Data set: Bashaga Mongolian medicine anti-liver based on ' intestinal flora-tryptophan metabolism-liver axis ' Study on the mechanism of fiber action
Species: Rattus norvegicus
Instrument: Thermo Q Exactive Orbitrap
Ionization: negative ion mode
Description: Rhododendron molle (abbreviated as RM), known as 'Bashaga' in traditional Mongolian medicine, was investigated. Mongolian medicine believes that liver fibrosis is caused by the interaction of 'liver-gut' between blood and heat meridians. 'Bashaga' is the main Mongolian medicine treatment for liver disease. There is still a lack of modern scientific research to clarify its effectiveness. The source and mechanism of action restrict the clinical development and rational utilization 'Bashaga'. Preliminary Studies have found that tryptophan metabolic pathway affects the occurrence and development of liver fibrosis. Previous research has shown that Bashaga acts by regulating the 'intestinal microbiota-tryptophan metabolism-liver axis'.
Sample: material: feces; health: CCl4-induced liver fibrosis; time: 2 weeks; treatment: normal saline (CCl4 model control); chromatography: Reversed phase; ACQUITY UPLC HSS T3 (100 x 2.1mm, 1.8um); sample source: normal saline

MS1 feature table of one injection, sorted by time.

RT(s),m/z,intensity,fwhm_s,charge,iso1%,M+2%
654,313.2384,2.4e5,11,-,-,-
654,635.4499,1.7e5,6,-,-,-
654,367.2639,1.7e5,6,-,-,-
654,463.3430,1.3e5,11,-,-,-
654,418.3407,7.9e4,28,-,-,-
654,238.8353,7.3e4,40,-,-,-
654,306.8231,6.9e4,23,-,-,-
654,271.9789,6.1e4,30,-,-,-
654,220.8459,5.6e4,9,-,-,-
654,271.2282,4.8e4,9,-,-,-
654,315.8781,4.5e4,11,-,-,-
654,444.8404,3.8e4,36,-,-,-
657,380.3170,2.8e5,13,1,23,-
657,212.9104,7.5e4,30,-,-,-
657,455.9220,4.9e4,30,-,-,-
657,478.8207,3.9e4,40,-,-,-
657,316.7789,3.6e4,19,-,-,-
659,257.8565,3.8e4,17,-,-,-
659,235.9258,3.8e4,19,-,-,-
659,107.0238,3.8e4,11,-,-,-
661,222.8403,3.9e5,47,-,-,-
661,284.8412,2.4e5,42,1,30,-
661,146.9206,2.2e5,40,-,-,-
661,323.8132,1.6e5,15,-,-,-
661,520.8827,5.4e4,13,-,-,-
661,203.9038,4.6e4,15,-,-,-
661,393.8432,4.5e4,21,-,-,-
661,302.8070,4.1e4,23,-,-,-
661,354.8711,4.1e4,32,-,-,-
661,116.8935,3.8e4,43,-,-,-
661,341.8237,3.6e4,27,-,-,-
661,202.8814,3.6e4,30,-,-,-
661,308.8656,3.5e4,27,-,-,-
663,350.9282,1.4e5,47,-,-,-
663,219.8717,7.0e4,38,-,-,-
663,365.9528,5.3e4,15,-,-,-
663,130.0399,5.0e4,32,-,-,-
663,429.8195,4.7e4,25,-,-,-
663,348.9626,4.6e4,62,-,-,-
663,453.3948,3.5e4,25,-,-,-
665,119.9457,3.4e5,77,-,-,-
665,368.3168,3.0e5,8,-,-,-
665,137.0233,2.1e5,47,-,-,-
665,483.2419,1.0e5,8,-,-,-
665,269.2123,1.0e5,8,-,-,-
665,340.8991,6.8e4,21,-,-,-
665,255.9217,5.2e4,21,-,-,-
665,503.8930,4.7e4,27,-,-,-
667,118.8984,2.9e5,10,-,-,-
667,464.1355,2.2e5,6,-,-,-
667,490.1515,2.1e5,10,1,33,-
667,115.9153,2.0e5,45,-,-,-
667,279.0095,1.8e5,23,-,-,-
667,363.9873,1.6e5,17,-,-,-
667,120.8954,1.5e5,10,-,-,-
667,121.9428,1.4e5,51,-,-,-
667,221.0815,1.2e5,38,-,-,-
667,321.0434,1.1e5,6,-,-,-
667,147.9619,9.3e4,8,-,-,-
667,157.9697,9.0e4,10,-,-,-
667,222.0016,7.5e4,13,-,-,-
667,731.5303,7.1e4,19,-,-,-
667,280.9751,6.6e4,32,-,-,-
667,393.1731,6.2e4,6,-,-,-
667,426.8010,6.0e4,30,-,-,-
667,211.8820,3.0e4,30,-,-,-
669,299.2590,3.4e5,8,-,-,-
669,199.8043,1.3e5,21,-,-,-
669,134.8890,1.0e5,13,-,-,-
669,314.8346,7.4e4,25,-,-,-
669,214.9528,7.1e4,13,-,-,-
671,428.3168,3.9e5,9,-,-,-
671,153.8675,2.1e5,47,-,-,-
671,310.8418,1.3e5,17,-,-,-
671,223.8405,1.0e5,32,-,-,-
671,255.7907,9.0e4,17,-,-,-
671,621.4730,7.5e4,17,-,-,-
671,231.8989,5.1e4,43,-,-,-
671,355.3219,4.4e4,13,-,-,-
673,118.9256,4.6e5,17,-,-,-
673,313.8362,2.6e5,34,-,-,-
673,431.1895,2.4e5,9,1,18,-
673,295.2278,1.4e5,9,-,-,-
673,435.9055,9.3e4,34,-,-,-
673,397.8135,9.0e4,11,-,-,-
673,282.9409,8.6e4,57,-,-,-
673,204.9239,8.0e4,15,-,-,-
673,527.8448,5.2e4,17,-,-,-
673,129.0059,4.7e4,23,-,-,-
673,202.9283,2.9e4,9,-,-,-
676,142.9279,5.1e5,66,-,-,-
676,115.9153,2.7e5,40,-,-,-
676,353.1636,2.6e5,6,-,-,-
676,523.0708,2.2e5,9,-,-,-
676,115.8863,8.2e4,28,-,-,-
676,102.9365,7.3e4,13,-,-,-
676,357.8894,7.2e4,34,-,-,-
676,479.4102,6.4e4,17,-,-,-
676,116.9610,5.6e4,9,-,-,-
676,144.9165,5.2e4,13,-,-,-
678,394.3324,4.4e5,9,-,-,-
678,202.9056,1.4e5,96,-,-,-
678,457.3292,6.6e4,9,-,-,-
680,198.8637,2.7e5,19,-,-,-
680,456.8388,2.6e5,19,-,-,-
680,399.8562,1.6e5,17,-,-,-
680,202.8566,1.6e5,47,-,-,-
680,408.7909,1.0e5,15,-,-,-
680,582.5100,1.0e5,13,1,29,-
680,499.3098,9.5e4,17,-,-,-
680,511.7784,6.0e4,9,-,-,-
680,382.8656,5.0e4,15,-,-,-
680,219.8245,4.9e4,25,-,-,-
682,236.8166,4.6e5,11,-,-,-
682,235.8196,2.7e5,19,-,-,-
682,197.8072,2.3e5,9,-,-,-
682,218.8244,2.1e5,26,-,-,-
682,195.8100,1.8e5,15,-,-,-
682,465.3586,1.8e5,6,-,-,-
682,253.7936,1.8e5,21,-,-,-
682,286.8837,1.7e5,72,-,-,-
682,374.8795,1.3e5,49,-,-,-
682,232.8251,1.3e5,15,-,-,-
682,525.3255,9.9e4,13,-,-,-
682,459.8574,9.1e4,28,-,-,-
682,237.8167,8.1e4,17,-,-,-
682,245.0024,8.0e4,47,-,-,-
682,106.0397,7.2e4,17,-,-,-
682,245.9040,6.7e4,11,-,-,-
682,393.8432,6.0e4,26,-,-,-
682,266.9847,5.8e4,19,-,-,-
682,235.8435,5.5e4,25,-,-,-
682,224.8265,2.9e4,34,-,-,-
684,155.8645,1.4e5,45,-,-,-
684,115.9535,8.6e4,21,-,-,-
684,521.2576,8.4e4,11,-,-,-
684,204.9313,8.3e4,15,-,-,-
684,134.9355,3.8e4,32,-,-,-
684,464.1334,3.3e4,24,-,-,-
684,714.7888,3.0e4,21,-,-,-
684,134.8517,3.0e4,32,-,-,-
684,116.8939,3.0e4,19,-,-,-
686,264.9444,4.5e5,11,-,-,-
686,309.1742,3.6e5,11,-,-,-
686,400.1476,3.1e5,9,1,37,-
686,146.9207,2.9e5,36,-,-,-
686,115.9228,2.8e5,28,-,-,-
686,176.8425,1.6e5,13,-,-,-
686,216.9440,1.5e5,9,-,-,-
686,115.8864,1.4e5,17,-,-,-
686,599.4997,1.4e5,13,-,-,-
686,248.9215,1.4e5,60,-,-,-
686,178.8426,1.4e5,36,-,-,-
686,549.0862,1.0e5,13,-,-,-
686,180.9994,1.0e5,19,-,-,-
686,248.9603,1.0e5,15,-,-,-
686,537.8733,9.1e4,26,-,-,-
686,329.0278,8.3e4,9,-,-,-
686,178.8390,7.1e4,15,-,-,-
686,100.9245,4.2e4,15,-,-,-
686,220.8725,3.6e4,49,-,-,-
686,535.9076,3.3e4,30,-,-,-
688,102.9306,2.7e5,40,-,-,-
688,138.8889,2.1e5,32,-,-,-
688,356.0472,1.9e5,13,-,-,-
688,379.1561,1.8e5,15,-,-,-
688,328.0520,1.7e5,11,-,-,-
688,367.9182,1.7e5,47,-,-,-
688,177.9077,1.4e5,30,-,-,-
688,137.9656,1.3e5,9,-,-,-
688,146.9266,1.3e5,49,-,-,-
688,452.8962,1.1e5,38,-,-,-
688,160.9345,1.1e5,9,-,-,-
688,387.9346,1.1e5,15,-,-,-
688,202.9283,1.1e5,6,-,-,-
688,136.8619,8.5e4,11,-,-,-
688,259.9502,8.4e4,13,-,-,-
688,507.4417,4.6e4,13,-,-,-
691,396.1458,3.4e5,36,-,-,-
691,115.9160,2.5e5,9,-,-,-
691,133.9224,2.5e5,47,-,-,-
691,218.8759,1.8e5,26,-,-,-
691,497.2940,1.7e5,15,-,-,-
691,479.2834,1.2e5,26,1,32,-
691,573.4522,9.6e4,15,-,-,-
691,596.2873,7.8e4,11,-,-,-
691,199.9111,7.0e4,26,-,-,-
691,404.9248,6.7e4,19,-,-,-
691,495.2783,3.3e4,45,-,-,-
693,216.8798,2.8e5,38,-,-,-
693,456.8387,2.5e5,32,-,-,-
693,130.9278,1.2e5,21,-,-,-
693,711.7698,9.3e4,9,-,-,-
693,128.9273,8.5e4,38,-,-,-
693,544.8348,8.3e4,19,-,-,-
693,134.9206,8.0e4,28,-,-,-
693,268.7789,6.8e4,23,-,-,-
693,314.1677,6.5e4,17,-,-,-
693,442.8666,3.0e4,24,-,-,-
695,371.8611,2.7e5,28,-,-,-
697,255.7908,1.2e5,15,-,-,-
697,566.1009,1.2e5,26,-,-,-
697,410.1615,7.4e4,21,-,-,-
697,411.0939,5.0e4,15,-,-,-
697,563.7978,2.9e4,43,-,-,-
699,626.7936,1.3e5,43,-,-,-
699,332.9319,7.9e4,49,-,-,-
699,408.7905,7.4e4,15,-,-,-
699,407.1892,6.5e4,6,-,-,-
701,593.4786,3.6e5,11,1,34,-
701,481.1237,1.4e5,26,-,-,-
701,326.1875,1.1e5,39,-,-,-
701,519.2418,9.5e4,19,-,-,-
701,645.5416,7.8e4,28,-,-,-
701,180.8412,5.6e4,13,-,-,-
701,479.0812,5.3e4,13,-,-,-
701,578.7454,4.8e4,11,-,-,-
701,482.7910,4.2e4,19,-,-,-
701,495.1395,4.1e4,6,-,-,-
703,141.9226,4.1e5,68,-,-,-
703,253.7936,1.8e5,15,-,-,-
703,592.4662,1.4e5,9,-,-,-
703,497.2576,1.3e5,6,-,-,-
703,614.9521,9.1e4,21,-,-,-
703,651.0781,8.8e4,21,-,-,-
703,594.9676,6.8e4,9,-,-,-
703,397.1489,6.0e4,15,-,-,-
703,486.2858,5.8e4,21,-,-,-
703,270.7782,4.7e4,41,-,-,-
703,251.0002,4.4e4,47,-,-,-
703,453.3948,4.3e4,13,-,-,-
705,541.8164,1.5e5,62,-,-,-
705,656.4727,5.3e4,11,-,-,-
705,493.7685,4.6e4,24,-,-,-
705,227.8299,3.9e4,43,-,-,-
705,191.1070,3.6e4,28,-,-,-
708,397.3320,1.0e5,9,-,-,-
708,315.8787,4.1e4,21,-,-,-
710,906.8517,8.6e4,9,-,-,-
710,244.8484,8.1e4,38,-,-,-
712,521.2578,9.8e4,9,-,-,-
712,341.2697,8.9e4,11,-,-,-
712,423.3480,7.7e4,9,-,-,-
712,395.1894,6.2e4,13,-,-,-
712,629.8112,5.6e4,9,-,-,-
714,558.9242,2.2e5,15,-,-,-
714,243.9115,9.5e4,23,-,-,-
714,223.8718,9.3e4,28,-,-,-
714,146.9586,9.2e4,34,-,-,-
714,200.9538,7.7e4,11,-,-,-
714,211.8821,6.0e4,17,-,-,-
714,163.0252,4.2e4,53,-,-,-
716,366.9398,3.0e5,19,-,-,-
716,485.2823,1.5e5,36,-,-,-
716,368.9370,1.2e5,17,-,-,-
716,560.9210,8.0e4,19,-,-,-
716,362.7141,5.7e4,21,-,-,-
716,757.7812,5.3e4,19,-,-,-
716,130.0399,4.2e4,34,-,-,-
716,509.2940,4.2e4,60,-,-,-
718,116.0241,9.4e4,58,-,-,-
718,672.8048,8.2e4,26,-,-,-
718,155.0352,4.8e4,34,-,-,-
718,115.8866,4.7e4,15,-,-,-
718,736.0552,4.7e4,45,-,-,-
718,245.9083,3.2e4,38,-,-,-
720,162.9127,4.7e5,58,1,12,-
720,249.9966,4.2e5,83,-,-,-
720,226.8297,3.6e5,81,-,-,-
720,246.8952,3.4e5,51,-,-,-
720,525.3252,2.6e5,11,1,20,-
720,247.8986,1.8e5,49,-,-,-
720,243.8890,1.7e5,47,-,-,-
720,159.8858,1.5e5,32,-,-,-
720,102.9306,1.4e5,19,-,-,-
720,587.8274,1.3e5,51,-,-,-
720,221.8740,1.2e5,26,-,-,-
720,386.2369,1.1e5,30,-,-,-
720,136.0253,8.4e4,17,-,-,-
720,367.9182,6.5e4,19,-,-,-
720,360.7146,6.2e4,13,-,-,-
720,224.8030,6.2e4,8,-,-,-
720,572.8518,5.3e4,15,-,-,-
720,232.8805,4.9e4,62,-,-,-
720,334.9743,4.9e4,21,-,-,-
720,243.7973,4.9e4,19,-,-,-
720,225.8693,2.7e4,21,-,-,-
723,250.8915,1.5e5,64,-,-,-
723,587.2129,8.5e4,15,-,-,-
723,177.9076,8.2e4,23,-,-,-
723,230.8808,7.8e4,21,-,-,-
723,145.9178,7.1e4,88,-,-,-
723,363.9872,6.3e4,26,-,-,-
723,131.0351,5.1e4,30,-,-,-
723,232.9400,2.7e4,66,-,-,-
723,487.8735,2.7e4,60,-,-,-
725,244.8964,4.6e5,49,-,-,-
725,197.9056,2.9e5,53,-,-,-
725,148.9690,2.0e5,96,-,-,-
725,353.2001,1.9e5,13,-,-,-
725,245.8894,1.5e5,41,-,-,-
725,243.9117,1.2e5,15,-,-,-
725,467.9202,4.4e4,26,-,-,-
725,239.9446,4.0e4,11,-,-,-
725,167.9307,2.7e4,21,-,-,-
727,198.9035,1.2e5,36,-,-,-
727,199.9010,1.2e5,45,-,-,-
727,505.2629,1.1e5,13,-,-,-
727,573.8577,8.4e4,47,-,-,-
727,526.9114,7.9e4,38,-,-,-
727,566.2765,7.0e4,17,-,-,-
727,894.7715,6.7e4,26,-,-,-
727,119.0237,4.7e4,34,-,-,-
727,258.9429,4.3e4,17,-,-,-
727,696.8656,4.3e4,23,-,-,-
729,126.9038,4.8e5,75,-,-,-
729,137.0093,2.4e5,38,-,-,-
729,137.9656,1.9e5,40,-,-,-
729,136.9732,1.1e5,38,-,-,-
729,356.0468,1.0e5,28,-,-,-
729,328.0521,8.8e4,28,-,-,-
729,305.9261,6.8e4,28,-,-,-
729,240.9019,6.6e4,23,-,-,-
729,214.9283,5.0e4,17,-,-,-
729,211.0255,4.9e4,17,-,-,-
729,124.9538,4.4e4,26,-,-,-
729,927.7365,2.8e4,26,-,-,-
731,196.0256,1.3e5,49,-,-,-
731,146.0349,8.1e4,26,-,-,-
731,175.0252,5.9e4,47,-,-,-
731,133.9984,5.6e4,15,-,-,-
731,511.2733,5.3e4,17,-,-,-
731,244.0017,4.7e4,36,-,-,-
731,190.9372,4.5e4,21,-,-,-
731,114.0084,4.4e4,30,-,-,-
731,142.0399,3.8e4,11,-,-,-
733,161.0094,5.3e5,45,-,-,-
733,245.9025,3.3e5,51,-,-,-
733,220.9480,3.2e5,47,-,-,-
733,911.7630,3.0e5,34,-,-,-
733,186.9049,2.3e5,45,-,-,-
733,554.8634,2.2e5,28,-,-,-
733,365.9024,1.8e5,53,-,-,-
733,639.8406,1.5e5,45,-,-,-
733,996.7401,1.3e5,36,-,-,-
733,203.0203,1.1e5,43,-,-,-
733,441.9337,1.1e5,66,-,-,-
733,146.9588,1.1e5,30,-,-,-
733,502.8503,1.0e5,62,-,-,-
733,417.8727,1.0e5,49,-,-,-
733,244.9032,9.8e4,41,-,-,-
733,146.9708,9.3e4,36,-,-,-
733,150.9904,8.9e4,36,-,-,-
733,403.9028,8.5e4,68,-,-,-
733,199.0253,8.5e4,32,-,-,-
733,450.8803,8.1e4,51,-,-,-
733,809.7961,7.5e4,9,-,-,-
733,233.9474,6.3e4,34,-,-,-
733,842.7587,5.5e4,26,-,-,-
733,730.8123,5.4e4,9,-,-,-
733,705.8121,5.2e4,55,-,-,-
733,658.8347,5.0e4,28,-,-,-
733,322.8938,4.8e4,26,-,-,-
733,158.0349,4.6e4,19,-,-,-
735,826.7858,4.1e5,58,-,-,-
735,249.8915,3.1e5,51,-,-,-
735,150.9967,3.1e5,38,-,-,-
735,241.8986,2.0e5,38,-,-,-
735,475.8812,1.5e5,26,-,-,-
735,132.0191,1.3e5,43,-,-,-
735,390.9036,1.2e5,19,-,-,-
735,560.8587,1.1e5,23,-,-,-
735,452.8957,9.4e4,11,-,-,-
735,195.9052,8.8e4,38,-,-,-
735,620.8345,8.2e4,13,-,-,-
735,645.8358,8.1e4,15,-,-,-
735,535.8575,7.3e4,34,-,-,-
735,118.0033,6.3e4,32,-,-,-
735,605.4785,6.3e4,21,-,-,-
735,343.9209,5.3e4,38,-,-,-
735,436.9397,4.2e4,28,-,-,-
735,318.9251,4.1e4,47,-,-,-
740,218.9055,2.0e5,38,-,-,-
740,171.0303,7.4e4,28,-,-,-
740,107.0237,6.9e4,17,-,-,-
740,173.9252,6.3e4,11,-,-,-
740,511.3095,6.1e4,17,-,-,-
740,148.0142,4.9e4,17,-,-,-
740,149.9871,4.3e4,21,-,-,-
742,226.9087,3.0e5,21,-,-,-
742,182.9185,2.5e5,30,-,-,-
742,169.0146,2.5e5,45,-,-,-
742,141.0195,1.3e5,38,-,-,-
742,107.9549,1.2e5,36,-,-,-
742,228.9042,1.2e5,23,-,-,-
742,121.0031,1.2e5,38,-,-,-
742,147.9618,1.1e5,64,-,-,-
742,184.9140,1.0e5,17,-,-,-
742,139.9282,1.0e5,28,-,-,-
742,346.9302,9.4e4,15,-,-,-
